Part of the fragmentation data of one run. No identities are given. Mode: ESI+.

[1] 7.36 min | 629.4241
strong (>30%): 629.425
weak (<5%): 283.263 284.265 373.183 87.045 133.088 311.289 109.105 627.443 626.481 363.134 149.134 98.060 447.358 285.274 103.126 609.476 569.412 312.293 284.155 302.703 175.111 261.174 612.901 614.430

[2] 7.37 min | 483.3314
strong (>30%): 483.330
weak (<5%): 481.355 133.084 311.297 89.057 177.163 361.306 109.102

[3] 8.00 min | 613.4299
strong (>30%): 613.429
medium (5-30%): 610.436 611.434
weak (<5%): 311.296 611.930 312.298 283.264 609.431 85.098 371.374 553.403 431.379

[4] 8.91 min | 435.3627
strong (>30%): 98.984 435.365
medium (5-30%): 433.348 81.069 116.990 119.088
weak (<5%): 323.244 151.144 203.180 177.080 179.194 83.086 231.183 82.073 93.070 80.973 111.115 149.135 263.179 123.116 215.086 133.100 261.261 282.147 432.008 235.131 138.057 236.166

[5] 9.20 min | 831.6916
strong (>30%): 283.263 311.295
medium (5-30%): 312.298 284.267
weak (<5%): 285.269 313.302 355.320 327.288

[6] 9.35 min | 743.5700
strong (>30%): 743.564
medium (5-30%): 283.265 740.021
weak (<5%): 739.567 396.390 155.030 740.526 391.270 597.454 117.093 129.094 680.437 193.129 215.174 173.119 629.514 115.075 149.134 501.479 189.166 284.269 311.302 202.059 642.734 561.413 701.444 717.489 233.178

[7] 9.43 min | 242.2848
strong (>30%): 242.285
medium (5-30%): 85.107

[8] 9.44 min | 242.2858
strong (>30%): 242.286
medium (5-30%): 85.100
weak (<5%): 113.125

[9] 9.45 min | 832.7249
strong (>30%): 832.725 828.654
medium (5-30%): 283.263 829.648 311.293 231.194 830.649 284.265 115.108
weak (<5%): 829.570 309.279 829.746 185.141 312.298 243.185 313.304 199.170 830.579 830.194 465.327 235.181 136.102 310.285 826.987 261.210 661.426 667.670 135.121

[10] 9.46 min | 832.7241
strong (>30%): 832.725
medium (5-30%): 828.654 283.263 311.290 829.642 309.281 284.261
weak (<5%): 829.578 312.295 831.066 123.117 171.064 183.812 109.100 715.505 407.293 283.224 828.197 159.141 173.153 622.444 830.683 808.030 830.558 255.240 311.225 291.265 172.120

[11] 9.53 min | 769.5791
strong (>30%): 769.581
medium (5-30%): 767.602 765.630
weak (<5%): 199.170 312.346 511.376 165.062 757.474 283.264 349.190 597.462 312.299 766.547 480.335 138.136 211.099 117.093 312.136 598.440 200.171 536.374 98.984 766.650 119.085 137.132 482.349 510.385 766.037

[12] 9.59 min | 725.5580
strong (>30%): 725.555
weak (<5%): 208.101 136.116 265.167 314.183 76.942 283.259 157.122 555.521 377.249 389.380 407.301 467.297 720.951 714.614 553.392 543.504 568.699 575.849 623.466 722.463 324.331 570.155 714.678 721.501 579.360 625.165

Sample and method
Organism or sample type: Homo sapiens
Mass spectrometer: maXis
Material: feces (swab extract)
Extract: 90% ethanol
Method: RP C18 LC-MS/MS positive, maXis qTOF
Project: AMG 500 antibiotics 09222016
MassIVE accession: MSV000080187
